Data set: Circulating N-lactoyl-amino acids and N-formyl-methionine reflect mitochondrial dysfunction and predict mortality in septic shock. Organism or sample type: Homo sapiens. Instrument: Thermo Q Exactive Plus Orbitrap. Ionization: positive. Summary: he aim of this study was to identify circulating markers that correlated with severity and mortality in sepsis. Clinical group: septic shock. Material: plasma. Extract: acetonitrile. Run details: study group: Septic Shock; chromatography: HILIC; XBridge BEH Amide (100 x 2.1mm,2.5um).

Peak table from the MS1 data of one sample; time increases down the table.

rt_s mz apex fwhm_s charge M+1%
373 688.958 1.8e5 9 - -
373 575.412 1.7e5 9 - -
373 128.971 1.6e5 14 - -
373 72.220 9.9e4 5 - -
374 849.939 1.0e6 10 1 22
374 660.963 8.6e5 16 - -
374 510.449 7.2e5 11 - -
374 779.917 7.0e5 17 - -
374 931.942 6.5e5 15 - -
374 728.914 5.8e5 18 - -
374 742.967 4.9e5 15 - -
374 268.970 4.7e5 31 - -
374 768.438 4.3e5 13 - -
374 884.020 4.2e5 10 - -
374 269.143 4.1e5 10 - -
374 633.954 4.0e5 8 - -
374 563.431 3.6e5 17 - -
374 251.952 3.5e5 20 - -
374 669.960 1.9e5 7 - -
374 128.962 1.8e5 9 - -
376 128.949 1.0e6 15 - -
376 492.907 7.2e5 17 - -
376 602.922 6.7e5 16 - -
376 791.898 5.0e5 16 - -
376 294.938 3.1e5 32 - -
376 868.957 2.7e5 11 - -
376 926.882 2.6e5 17 - -
376 774.857 2.2e5 16 - -
376 481.915 2.2e5 6 - -
376 524.952 1.9e5 31 - -
376 520.944 1.9e5 13 - -
377 128.957 9.6e5 36 - -
377 586.890 9.5e5 17 - -
377 504.888 7.5e5 6 - -
377 154.095 5.6e5 5 - -
377 356.913 5.2e5 5 - -
377 422.885 5.1e5 6 - -
377 266.109 4.4e5 6 - -
377 400.903 3.8e5 15 - -
377 285.055 3.6e5 3 - -
377 81.045 3.5e5 6 - -
377 610.852 2.8e5 16 - -
377 482.906 2.8e5 16 - -
377 129.002 2.2e5 30 - -
377 317.924 1.6e5 15 - -
377 146.926 9.7e4 6 - -
378 244.079 9.5e5 5 - -
378 140.082 8.3e5 5 - -
378 140.068 7.4e5 5 - -
378 545.019 7.0e5 3 - -
378 225.034 6.7e5 5 - -
378 503.008 5.6e5 5 - -
378 139.098 5.1e5 6 - -
378 318.900 4.5e5 7 - -
378 340.882 4.1e5 7 - -
378 138.066 3.9e5 7 - -
378 109.063 3.2e5 5 - -
378 219.026 3.0e5 3 - -
378 296.918 2.8e5 5 - -
378 585.011 2.6e5 3 - -
378 402.882 2.1e5 3 - -
378 546.998 2.0e5 5 - -
378 78.956 1.5e5 15 - -
378 209.073 1.5e5 7 - -
378 123.068 1.3e5 5 - -
378 146.118 1.3e5 19 - -
378 106.971 1.2e5 6 - -
379 443.013 8.7e5 5 1 20
379 486.977 7.9e5 5 - -
379 441.034 5.6e5 5 1 28
379 539.094 2.8e5 4 - -
379 132.113 2.3e5 6 - -
379 548.978 2.0e5 6 - -
379 561.076 2.0e5 4 - -
379 779.029 1.8e5 5 - -
379 115.087 1.7e5 5 - -
379 928.982 1.1e5 4 - -
379 247.004 9.7e4 5 - -
379 152.032 6.8e4 6 - -
379 288.087 5.0e4 16 - -
380 169.058 9.8e5 6 - -
380 673.090 9.4e5 5 1 43
380 264.119 7.4e5 5 - -
380 695.073 6.5e5 5 1 55
380 717.054 5.2e5 5 1 53
380 739.036 4.1e5 5 1 54
380 88.076 3.8e5 8 - -
380 165.051 3.1e5 8 - -
380 353.023 3.1e5 6 - -
380 155.043 3.0e5 5 - -
380 198.085 2.9e5 6 - -
380 375.005 2.3e5 5 - -
380 346.009 1.9e5 8 - -
380 173.128 1.7e5 7 - -
380 396.987 1.6e5 5 - -
380 176.103 1.5e5 16 - -
380 285.069 1.5e5 4 - -
380 78.765 9.7e4 4 - -
380 263.056 9.7e4 5 - -
380 132.102 9.6e4 21 - -
380 133.061 9.1e4 18 - -
380 203.102 8.6e4 7 - -
380 367.991 8.1e4 6 - -
380 367.121 7.5e4 5 - -
380 173.092 7.3e4 6 - -
380 289.071 6.9e4 10 - -
380 124.024 6.4e4 5 - -
380 148.080 6.1e4 18 - -
380 271.090 5.9e4 5 - -
380 214.032 5.2e4 20 - -
380 261.076 4.7e4 5 - -
381 381.079 6.1e5 7 1 13
381 376.142 5.1e5 10 - -
381 318.129 1.9e5 8 - -
381 86.060 1.3e5 27 - -
381 324.149 1.2e5 8 - -
381 263.087 1.2e5 6 - -
381 109.060 1.1e5 20 - -
381 219.048 9.3e4 5 - -
381 379.149 8.8e4 10 - -
381 317.084 8.5e4 5 - -
381 131.053 5.2e4 17 - -
383 187.071 3.0e5 8 - -
383 395.117 8.2e4 14 - -
383 264.090 7.2e4 10 - -
383 166.086 4.7e4 17 - -
384 157.061 7.0e5 7 - -
384 194.033 4.1e5 20 1 7
384 157.074 2.4e5 18 - -
384 392.116 1.8e5 12 - -
384 95.060 1.7e5 21 - -
384 263.124 1.5e5 7 - -
384 180.898 1.2e5 4 - -
384 93.045 9.7e4 18 - -
384 430.161 8.8e4 18 - -
384 76.076 7.5e4 20 - -
384 112.087 7.3e4 18 - -
384 153.159 7.3e4 18 - -
384 158.916 6.9e4 5 - -
384 134.118 6.3e4 20 - -
384 250.111 5.5e4 6 - -
384 241.129 4.6e4 6 - -
385 162.112 6.2e5 22 - -
385 359.124 1.3e5 20 1 20
385 275.135 6.0e4 5 - -
385 279.044 4.6e4 5 - -
386 171.169 9.4e5 23 1 8
386 257.074 4.2e5 7 1 11
386 236.096 2.9e5 11 - -
386 213.123 2.6e5 10 - -
386 279.056 1.8e5 6 - -
386 257.062 1.2e5 7 - -
386 301.038 1.1e5 6 - -
386 285.119 9.6e4 6 - -
386 245.113 8.8e4 6 - -
386 89.071 4.4e4 17 - -
388 372.190 9.5e5 10 - -
388 111.055 4.0e5 20 1 6
388 124.087 2.2e5 22 - -
388 360.150 1.9e5 10 1 16
388 108.056 1.7e5 18 - -
388 204.123 1.5e5 22 - -
388 189.123 1.3e5 6 - -
388 337.153 1.3e5 10 - -
388 371.187 1.3e5 10 - -
388 250.892 1.3e5 7 - -
388 184.920 8.7e4 12 - -
388 399.127 8.4e4 9 - -
388 191.066 7.1e4 9 - -
388 349.110 6.9e4 6 - -
388 323.020 6.1e4 6 - -
388 290.884 5.9e4 7 - -
388 339.038 5.7e4 20 - -
388 288.004 5.6e4 10 - -
388 375.098 5.4e4 14 - -
388 89.042 5.0e4 9 - -
389 242.113 1.3e5 11 - -
389 175.119 6.1e4 15 - -
389 163.116 4.4e4 20 - -
390 164.920 6.6e5 4 - -
390 346.020 2.6e5 9 - -
390 145.097 1.4e5 8 - -
390 371.223 9.6e4 6 - -
390 368.002 7.2e4 8 - -
391 365.203 1.5e5 6 - -
391 276.119 1.5e5 6 - -
391 328.927 1.0e5 6 - -
391 310.877 8.4e4 6 - -
391 352.888 8.3e4 6 - -
391 500.962 4.4e4 6 - -
393 130.050 9.2e5 21 - -
393 298.053 6.5e5 12 1 8
393 241.070 4.5e5 17 - -
393 284.870 4.3e5 6 - -
393 246.924 3.4e5 9 - -
393 306.852 3.3e5 6 - -
393 135.096 1.9e5 17 - -
393 320.034 1.6e5 10 - -
393 183.965 1.5e5 6 - -
393 274.092 1.4e5 6 1 20
393 286.103 1.4e5 11 - -
393 97.040 1.3e5 23 - -
393 292.103 1.1e5 6 - -
393 426.801 1.1e5 5 - -
393 388.855 1.0e5 6 - -
393 144.934 9.8e4 6 - -
393 346.844 8.4e4 6 - -
393 119.090 8.4e4 17 - -
393 166.916 8.1e4 8 - -
393 264.884 7.8e4 5 - -
393 137.983 7.0e4 5 - -
393 448.783 6.8e4 5 - -
393 231.098 6.4e4 8 - -
393 656.201 6.3e4 5 - -
393 454.155 6.2e4 6 - -
393 478.980 5.5e4 6 - -
393 106.050 5.4e4 15 - -
393 238.092 5.3e4 8 - -
393 260.074 4.6e4 8 - -
394 262.888 8.9e5 6 - -
394 122.081 6.5e5 17 - -
394 143.118 5.2e5 10 - -
394 88.076 5.1e5 29 - -
394 172.072 3.9e5 175 - -
394 204.913 3.2e5 9 - -
394 317.056 2.8e5 21 1 13
394 382.837 2.6e5 5 - -
394 180.894 2.1e5 8 - -
394 404.819 2.0e5 5 - -
394 137.071 1.9e5 19 - -
394 278.862 1.2e5 5 - -
394 456.998 1.1e5 6 - -
394 435.017 9.9e4 6 - -
394 300.844 9.7e4 5 - -
394 158.913 9.0e4 6 - -
394 265.070 8.5e4 5 - -
394 322.826 7.5e4 5 - -
394 136.062 6.8e4 22 - -
394 244.129 6.2e4 6 - -
394 228.117 4.8e4 5 - -
395 75.055 2.8e5 18 - -
395 90.055 1.1e5 21 - -
395 99.067 6.2e4 16 - -
395 192.050 4.4e4 18 - -
396 93.065 1.3e5 23 - -
396 128.071 7.9e4 20 - -
398 241.130 3.0e5 4 - -
398 180.088 1.3e5 6 - -
398 407.214 1.2e5 4 - -
398 365.174 1.0e5 4 - -
398 101.035 4.8e4 19 - -
399 351.159 7.0e5 7 - -
399 249.108 5.3e5 28 - -
399 145.097 3.8e5 8 - -
399 88.039 3.0e5 5 - -
399 127.050 2.6e5 8 - -
399 158.092 2.4e5 12 - -
399 99.092 1.5e5 13 - -
399 116.107 7.8e4 20 - -
400 75.947 5.5e5 10 - -
400 191.103 4.8e5 35 - -
400 293.052 3.5e5 6 - -
400 78.768 2.9e5 14 - -
400 217.082 2.5e5 14 - -
400 236.090 2.1e5 12 - -
400 205.118 1.7e5 21 - -
400 175.071 9.1e4 15 - -
401 645.118 1.0e6 13 1 23
401 937.207 2.7e5 12 - -
401 203.103 2.3e5 7 - -
401 638.101 1.8e5 10 - -
401 72.081 1.2e5 87 - -
401 161.058 7.7e4 9 - -
402 73.273 1.0e6 7 - -
402 166.026 9.0e5 3 - -
402 86.060 8.4e5 7 - -
402 175.031 5.7e5 5 - -
402 627.128 5.4e5 6 - -
402 146.044 4.7e5 7 - -
402 83.060 4.5e5 10 - -
402 73.399 2.7e5 6 - -
402 390.082 2.5e5 5 - -
402 134.045 2.3e5 12 - -
402 73.524 2.3e5 7 - -
402 101.047 2.2e5 7 - -
402 85.076 2.0e5 12 - -
402 75.945 1.8e5 10 - -
402 676.047 1.8e5 5 - -
402 176.055 1.7e5 8 - -
403 371.075 8.4e5 7 - -
403 349.055 6.7e5 6 - -
403 287.054 6.6e5 6 - -
403 73.452 5.3e5 5 - -
403 665.075 5.1e5 5 - -
403 991.119 5.1e5 6 - -
403 331.547 4.2e5 5 - -
403 334.041 3.5e5 5 - -
403 77.800 3.3e5 5 - -
403 74.060 2.8e5 14 - -
403 82.759 2.7e5 6 - -
403 683.064 2.3e5 9 - -
403 310.071 2.2e5 6 - -
403 125.986 1.9e5 5 - -
403 97.076 1.2e5 12 - -
405 369.001 3.1e5 13 - -
405 376.063 2.0e5 5 - -
405 507.054 1.9e5 7 - -
405 113.071 1.4e5 18 - -
407 315.018 1.9e5 6 - -
408 315.095 8.3e5 12 - -
408 315.104 4.6e5 7 - -
408 349.017 3.2e5 24 - -
408 277.140 2.9e5 8 - -
408 74.096 2.5e5 34 - -
408 205.082 1.8e5 19 - -
408 124.037 1.7e5 16 - -
408 975.154 1.2e5 6 - -
408 81.045 1.1e5 119 - -
408 204.123 1.1e5 16 - -
408 346.020 1.0e5 13 - -
408 171.096 9.0e4 25 - -
408 130.069 7.9e4 15 - -
408 309.093 7.7e4 7 - -
408 250.111 7.2e4 7 - -
409 317.056 3.4e5 82 - -
409 393.057 2.4e5 8 - -
409 203.139 2.2e5 14 - -
409 281.107 2.1e5 21 - -
409 101.071 1.9e5 48 - -
409 266.115 1.4e5 20 - -
409 782.569 1.1e5 10 - -
409 758.569 1.1e5 13 - -
409 256.300 1.1e5 114 - -
409 241.571 1.0e5 17 - -
409 119.090 9.3e4 349 - -
409 481.132 7.9e4 17 - -
409 98.060 7.3e4 77 - -
409 705.046 7.2e4 8 - -
409 302.020 7.1e4 12 - -
409 407.214 7.1e4 6 - -
409 172.172 6.1e4 15 - -
409 153.066 5.6e4 71 - -
409 70.065 5.1e4 6 - -
409 731.729 5.0e4 5 - -
410 122.081 4.1e5 6 - -
410 629.152 3.9e5 8 1 24
410 667.099 2.7e5 10 - -
410 689.081 1.2e5 12 1 29
410 344.014 9.0e4 20 - -
410 981.171 7.0e4 6 - -
410 171.076 6.8e4 43 - -
410 267.108 6.5e4 16 - -
410 199.180 6.5e4 18 - -
410 408.179 5.1e4 15 - -
410 76.076 4.5e4 30 - -
412 651.134 1.4e5 15 - -
412 451.203 1.4e5 7 - -
412 192.050 6.5e4 43 - -
412 390.982 6.4e4 17 - -
412 148.060 6.2e4 33 - -
413 147.076 9.8e5 33 1 5
413 157.061 8.8e5 26 1 7
413 128.953 7.5e5 6 - -
413 177.087 7.0e5 26 - -
413 473.149 4.0e5 5 1 17
413 375.008 3.4e5 18 - -
413 451.167 2.0e5 5 - -
413 351.187 1.8e5 6 - -
413 353.036 1.7e5 16 - -
413 135.096 1.4e5 29 - -
413 323.181 1.3e5 6 - -
413 73.076 1.2e5 55 - -
413 174.087 1.0e5 21 - -
413 71.060 8.3e4 13 - -
413 357.207 8.3e4 7 - -
413 162.076 7.2e4 499 - -
413 318.129 7.0e4 17 - -
413 198.037 6.8e4 10 - -
413 204.098 6.3e4 13 - -
413 329.201 5.9e4 5 - -
413 711.064 5.6e4 15 - -
413 190.084 5.6e4 8 - -
413 203.066 5.2e4 12 - -
413 810.599 4.4e4 7 - -
414 130.050 7.5e5 33 1 5
414 88.076 5.4e5 33 - -
414 257.074 3.7e5 11 1 7
414 124.087 1.9e5 92 - -
414 211.069 1.3e5 11 - -
414 394.145 1.1e5 5 - -
414 145.061 9.3e4 18 - -
414 416.127 9.2e4 5 - -
414 99.067 7.3e4 76 - -
414 351.213 7.1e4 5 - -
414 156.070 5.6e4 5 - -
414 457.010 5.5e4 12 - -
414 224.095 5.2e4 72 - -
414 82.052 4.4e4 41 - -
415 241.070 4.3e5 21 - -
415 143.082 3.6e5 35 - -
